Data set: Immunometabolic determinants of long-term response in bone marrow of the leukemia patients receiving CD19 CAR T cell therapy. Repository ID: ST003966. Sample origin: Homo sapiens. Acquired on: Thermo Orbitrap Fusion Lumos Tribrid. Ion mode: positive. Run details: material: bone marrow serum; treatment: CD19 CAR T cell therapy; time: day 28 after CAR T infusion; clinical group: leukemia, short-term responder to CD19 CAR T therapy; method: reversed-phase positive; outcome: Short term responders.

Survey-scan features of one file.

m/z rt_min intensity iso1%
982.799 0.99 9.9e6 24
1076.792 0.99 9.8e6 16
771.352 0.99 8.9e6 149
873.333 0.99 8.6e6 -
669.372 0.99 8.3e6 41
990.786 0.99 8.3e6 30
907.327 0.99 8.2e6 129
1016.794 0.99 7.9e6 20
1050.786 0.99 7.6e6 -
839.339 0.99 7.5e6 12
1144.780 0.99 7.4e6 -
805.346 0.99 7.3e6 57
737.359 0.99 6.6e6 57
226.952 1.00 2.8e8 3
430.914 1.00 1.5e8 6
634.876 1.00 1.2e8 10
566.889 1.00 1.1e8 9
498.901 1.00 1.0e8 8
362.926 1.00 9.0e7 6
158.964 1.00 5.3e7 -
446.888 1.00 2.5e7 7
718.837 1.00 2.2e7 17
294.939 1.00 1.9e7 -
786.825 1.00 1.9e7 16
854.812 1.00 1.6e7 21
650.850 1.00 1.6e7 16
582.863 1.00 1.6e7 11
378.900 1.00 1.5e7 6
514.875 1.00 1.4e7 10
922.799 1.00 1.3e7 18
703.365 1.00 9.0e6 -
169.095 1.00 7.4e6 -
191.077 1.00 6.7e6 -
242.926 1.01 3.2e7 -
697.849 1.01 8.8e6 -
663.856 1.01 8.1e6 -
901.811 1.01 6.8e6 -
692.834 1.02 4.1e7 -
624.847 1.02 3.9e7 -
760.822 1.02 3.3e7 -
352.898 1.02 2.4e7 -
828.809 1.02 2.4e7 -
896.796 1.02 1.5e7 -
964.784 1.02 8.9e6 -
354.895 1.02 7.3e6 -
216.923 1.03 6.5e7 -
175.119 1.03 1.9e7 -
191.040 1.04 3.8e7 -
169.058 1.04 3.1e7 -
156.077 1.04 9.2e6 -
206.894 1.04 6.8e6 -
130.050 1.05 3.2e7 -
162.112 1.06 2.5e8 8
114.066 1.06 2.4e7 -
148.060 1.06 1.0e7 5
203.052 1.07 2.1e8 7
383.115 1.07 1.8e7 13
258.110 1.07 1.6e7 8
118.086 1.10 4.8e7 6
129.066 1.10 7.3e6 6
132.077 1.11 3.3e7 -
146.117 1.13 1.4e7 7
116.071 1.16 1.6e8 6
138.053 1.16 7.9e6 5
187.058 1.18 1.3e7 5
130.086 1.19 8.7e6 7
371.101 1.20 1.7e7 30
144.102 1.23 1.5e8 7
146.081 1.28 8.3e6 6
139.982 1.31 1.1e7 -
160.133 1.32 2.0e7 13
126.136 1.32 1.7e7 -
126.136 1.38 9.4e8 0
127.139 1.38 5.4e7 11
125.131 1.38 1.7e7 -
148.118 1.38 9.0e6 5
118.086 1.39 1.3e8 0
119.090 1.39 7.8e6 3
186.113 1.42 7.0e6 8
139.982 1.45 1.5e7 -
204.123 1.48 1.6e8 10
169.036 1.49 3.7e8 6
130.086 1.49 5.5e7 -
337.064 1.49 1.1e7 11
137.046 1.50 1.7e8 6
150.058 1.50 1.0e8 5
288.189 1.50 4.5e7 12
270.179 1.50 3.6e7 13
133.032 1.50 3.5e7 -
123.055 1.50 2.7e7 -
280.139 1.50 9.5e6 13
262.129 1.50 8.8e6 13
315.019 1.52 2.2e7 12
170.977 1.53 7.5e6 -
202.180 1.57 1.2e7 12
219.041 1.58 2.4e7 7
287.651 1.59 1.0e7 26
215.016 1.60 7.6e6 7
153.041 1.61 2.3e7 6
119.049 1.65 1.0e7 -
182.081 1.66 2.7e8 10
136.076 1.66 8.5e7 9
165.055 1.66 7.9e7 9
123.044 1.66 3.6e7 -
130.050 1.66 2.6e7 5
147.044 1.66 2.0e7 9
113.035 1.66 7.6e6 4
307.038 1.80 1.5e7 11
132.102 1.88 1.3e8 0
133.105 1.88 9.1e6 2
132.102 2.08 2.0e8 0
133.105 2.08 1.4e7 2
218.139 2.24 1.2e7 10
139.982 2.99 2.8e7 -
116.966 3.63 6.7e6 -
120.081 4.05 8.1e6 -
121.084 4.09 2.9e7 -
121.084 4.18 1.3e8 8
167.090 4.19 2.5e8 8
166.086 4.19 1.7e8 -
120.081 4.19 8.9e7 -
120.081 4.24 4.5e7 -
116.966 4.26 8.7e6 -
116.966 4.45 8.4e6 -
116.966 4.58 8.9e6 -
116.966 4.60 8.5e6 -
371.101 4.65 2.2e7 32
116.966 4.65 8.8e6 -
355.070 4.65 6.8e6 27
116.966 4.73 8.9e6 -
116.966 4.80 8.1e6 -
139.982 5.10 2.9e7 -
232.155 5.54 8.3e6 10
181.072 5.56 3.4e7 7
188.071 5.76 3.0e8 12
205.097 5.76 2.0e8 12
146.060 5.76 2.4e7 9
144.081 5.76 1.6e7 10
118.065 5.76 1.3e7 9
159.092 5.76 1.0e7 11
132.081 5.76 6.9e6 10
170.060 5.77 6.9e6 14
185.129 5.80 8.9e6 9
181.072 5.86 1.2e7 7
828.089 6.02 1.6e7 4
709.935 6.02 1.5e7 -
710.078 6.02 1.5e7 -
709.792 6.02 1.3e7 6
710.221 6.02 1.1e7 -
828.423 6.02 1.1e7 -
827.922 6.02 1.1e7 147
453.246 6.05 5.7e7 47
114.091 6.13 1.1e7 6
130.159 6.16 8.3e6 9
362.151 6.27 1.3e8 19
195.088 6.28 1.7e7 8
539.270 6.29 1.4e7 59
603.791 6.33 1.4e8 63
675.817 6.34 3.2e7 69
632.302 6.34 1.6e7 65
510.759 6.35 5.5e7 52
263.150 6.39 8.6e6 12
733.331 6.41 1.1e8 75
235.181 6.42 6.7e8 15
265.118 6.43 1.6e7 15
808.833 6.51 4.0e7 73
313.155 6.67 7.2e6 20
264.159 6.68 8.6e6 17
260.186 6.76 7.0e6 15
663.268 7.04 6.7e6 64
698.787 7.10 6.5e7 77
1396.562 7.10 7.5e6 70
1238.495 7.22 8.0e6 60
619.752 7.23 1.8e7 65
186.222 7.25 5.7e7 13
202.217 7.33 1.1e7 11
992.461 7.46 8.3e6 -
835.864 7.46 1.4e7 -
934.200 7.46 1.3e7 -
882.356 7.46 1.2e7 -
794.171 7.46 1.1e7 -
882.411 7.46 1.0e7 -
835.969 7.46 1.0e7 -
934.141 7.46 9.9e6 -
836.022 7.46 9.1e6 -
882.300 7.46 8.7e6 -
992.649 7.46 8.6e6 -
794.270 7.46 8.6e6 -
934.082 7.46 8.3e6 -
934.318 7.46 8.3e6 -
882.467 7.46 8.2e6 -
882.189 7.46 8.2e6 100
992.588 7.46 7.7e6 -
756.544 7.46 7.6e6 -
794.121 7.46 7.4e6 -
836.074 7.46 7.4e6 -
835.916 7.46 7.4e6 -
934.377 7.46 7.3e6 -
794.221 7.46 6.8e6 -
527.205 7.51 8.6e6 51
829.698 7.52 3.1e7 -
829.823 7.52 2.7e7 -
829.948 7.52 2.4e7 -
737.732 7.52 2.0e7 -
829.572 7.52 1.7e7 97
737.509 7.52 1.6e7 101
948.368 7.52 1.3e7 -
663.959 7.52 1.0e7 -
948.511 7.52 9.1e6 -
664.060 7.52 9.1e6 -
664.160 7.52 8.9e6 -
737.398 7.52 8.4e6 -
663.859 7.52 8.3e6 47
947.795 7.52 7.1e6 32
804.935 7.52 6.9e6 -
737.621 7.53 2.2e7 -
948.081 7.53 1.8e7 -
948.225 7.53 1.7e7 -
947.938 7.53 1.5e7 14
737.955 7.53 1.2e7 -
829.447 7.53 1.0e7 26
830.198 7.53 1.0e7 -
288.217 7.53 8.6e6 -
738.066 7.53 6.7e6 -
1047.392 7.54 1.7e7 219
1096.537 7.54 7.6e6 -
1178.565 7.55 6.2e7 -
1178.691 7.55 6.2e7 -
1178.440 7.55 6.0e7 8
1178.315 7.55 3.6e7 146
1178.941 7.55 3.4e7 -
1047.615 7.55 3.4e7 -
1047.948 7.55 2.8e7 -
1179.067 7.55 2.5e7 -
1047.503 7.55 2.4e7 179
1346.931 7.55 2.1e7 -
1178.190 7.55 2.1e7 71
1346.788 7.55 2.0e7 -
1346.644 7.55 1.9e7 14
1347.074 7.55 1.6e7 -
1346.501 7.55 1.4e7 40
1347.216 7.55 1.2e7 -
1048.282 7.55 8.5e6 -
178.288 7.55 7.5e6 -
1178.065 7.55 7.3e6 -
1346.358 7.55 7.2e6 121
1096.411 7.55 6.7e6 -
1215.077 7.56 4.1e7 -
1214.952 7.56 4.0e7 -
1214.827 7.56 3.8e7 6
1215.453 7.56 1.8e7 -
1214.577 7.56 1.4e7 73
1388.659 7.56 1.0e7 -
1388.515 7.56 9.4e6 -
1214.451 7.56 7.0e6 -
1214.701 7.57 2.5e7 157
1215.327 7.57 2.3e7 -
1079.959 7.57 1.3e7 -
1080.292 7.57 1.1e7 -
1388.372 7.57 1.0e7 -
1388.229 7.57 1.0e7 -
1079.848 7.57 8.0e6 153
1388.086 7.57 7.1e6 41
464.192 7.59 1.5e7 23
439.188 7.73 1.5e7 43
1274.349 7.78 4.9e7 10
1274.492 7.78 4.9e7 5
1274.635 7.78 4.5e7 2
1274.206 7.78 4.0e7 23
1115.307 7.78 3.8e7 2
1115.432 7.78 3.7e7 -
1115.181 7.78 3.2e7 8
1274.778 7.78 3.0e7 -
1115.056 7.78 2.8e7 95
1274.921 7.78 2.8e7 -
1274.063 7.78 2.2e7 66
1115.682 7.78 1.8e7 -
1114.931 7.78 1.4e7 46
1115.807 7.78 1.2e7 -
1273.920 7.78 1.0e7 -
1114.804 7.78 6.8e6 -
1172.873 7.81 6.8e6 -
1104.314 7.84 8.8e6 -
1104.189 7.84 8.7e6 67
981.725 7.84 7.3e6 -
981.614 7.84 7.2e6 -
981.837 7.85 8.3e6 -
585.271 7.86 8.1e7 34
1109.438 7.86 1.6e7 -
971.829 7.86 1.2e7 -
1109.062 7.86 9.4e6 151
1267.641 7.86 6.7e6 -
985.946 7.86 6.7e6 123
1109.312 7.87 1.4e7 -
986.057 7.87 9.9e6 -
1109.687 7.87 8.4e6 -
986.389 7.87 8.1e6 -
1267.786 7.87 7.2e6 -
971.940 7.87 6.9e6 -
972.164 7.87 6.7e6 -
1093.305 7.88 1.1e7 38
1122.192 7.88 8.5e6 109
882.353 7.88 8.4e6 -
1093.055 7.88 7.1e6 -
972.052 7.88 6.9e6 -
1102.061 7.88 1.6e8 7
979.722 7.88 9.1e7 -
1259.354 7.88 7.3e7 12
1101.811 7.88 7.2e7 203
1259.497 7.88 6.9e7 -
979.610 7.88 6.9e7 160
980.056 7.88 6.1e7 -
979.499 7.88 4.8e7 215
1101.685 7.88 2.8e7 -
980.390 7.88 2.4e7 -
979.388 7.88 1.9e7 -
881.951 7.88 1.8e7 -
1109.187 7.88 1.3e7 -
1093.180 7.88 1.1e7 -
881.750 7.88 1.1e7 78
881.649 7.88 7.9e6 129
984.166 7.88 7.6e6 98
997.950 7.88 6.7e6 -
1102.186 7.89 1.8e8 3
1101.936 7.89 1.1e8 104
1086.180 7.89 1.1e8 -
1086.055 7.89 1.1e8 8
1102.562 7.89 8.0e7 -
1085.929 7.89 6.7e7 128
1259.640 7.89 5.9e7 -
1085.803 7.89 5.5e7 162
1102.687 7.89 5.2e7 -
1259.211 7.89 4.8e7 -
965.382 7.89 4.7e7 92
1086.555 7.89 4.6e7 -
965.494 7.89 4.5e7 -
1241.204 7.89 4.4e7 -
1259.783 7.89 4.2e7 -
965.828 7.89 3.4e7 -
1241.490 7.89 3.2e7 -
1259.927 7.89 3.2e7 -
1259.068 7.89 2.6e7 98
1085.679 7.89 2.4e7 -
1241.633 7.89 2.3e7 -
965.271 7.89 2.2e7 261
882.050 7.89 1.8e7 -
881.851 7.89 1.7e7 -
178.289 7.89 1.6e7 -
1258.924 7.89 1.4e7 -
965.159 7.89 1.1e7 76
1107.188 7.89 1.1e7 -
1468.910 7.89 1.0e7 -
1107.062 7.89 9.8e6 107
1469.578 7.89 9.4e6 -
869.245 7.89 8.8e6 -
869.041 7.89 8.7e6 -
869.145 7.89 8.7e6 -
1240.631 7.89 8.5e6 -
1447.902 7.89 8.2e6 -
1122.442 7.89 7.8e6 -
1106.436 7.89 7.7e6 -
1468.744 7.89 6.7e6 133
1241.061 7.90 4.4e7 14
1241.347 7.90 4.1e7 -
1240.918 7.90 3.5e7 28
1086.681 7.90 2.7e7 -
1240.774 7.90 1.9e7 64
1073.548 7.90 1.5e7 -
1469.245 7.90 1.0e7 -
1226.768 7.90 7.7e6 -
1073.299 7.90 7.6e6 180
1226.625 7.90 7.1e6 -
954.266 7.90 6.6e6 -
1073.424 7.91 1.4e7 -
1118.316 7.91 8.6e6 -
1447.735 7.91 6.6e6 94
1118.191 7.92 7.0e6 71
1087.248 8.06 3.4e7 14
1087.185 8.06 3.0e7 -
1242.352 8.06 2.7e7 -
1087.311 8.06 2.5e7 -
1159.797 8.06 2.5e7 -
1159.463 8.06 2.4e7 -
1159.396 8.06 2.4e7 -
1079.245 8.06 2.3e7 23
1242.283 8.06 2.1e7 -
1023.114 8.06 2.1e7 -
1015.641 8.06 2.1e7 -
1159.731 8.06 2.1e7 -
1242.567 8.06 2.0e7 -
1023.529 8.06 2.0e7 -
1438.405 8.06 1.5e7 -
1233.063 8.06 1.5e7 -
1242.209 8.06 1.4e7 -
966.387 8.06 1.3e7 -
1337.840 8.06 1.3e7 -
1023.056 8.06 1.2e7 -
1327.755 8.06 1.1e7 -
1242.425 8.06 1.1e7 -
1159.327 8.06 1.1e7 291
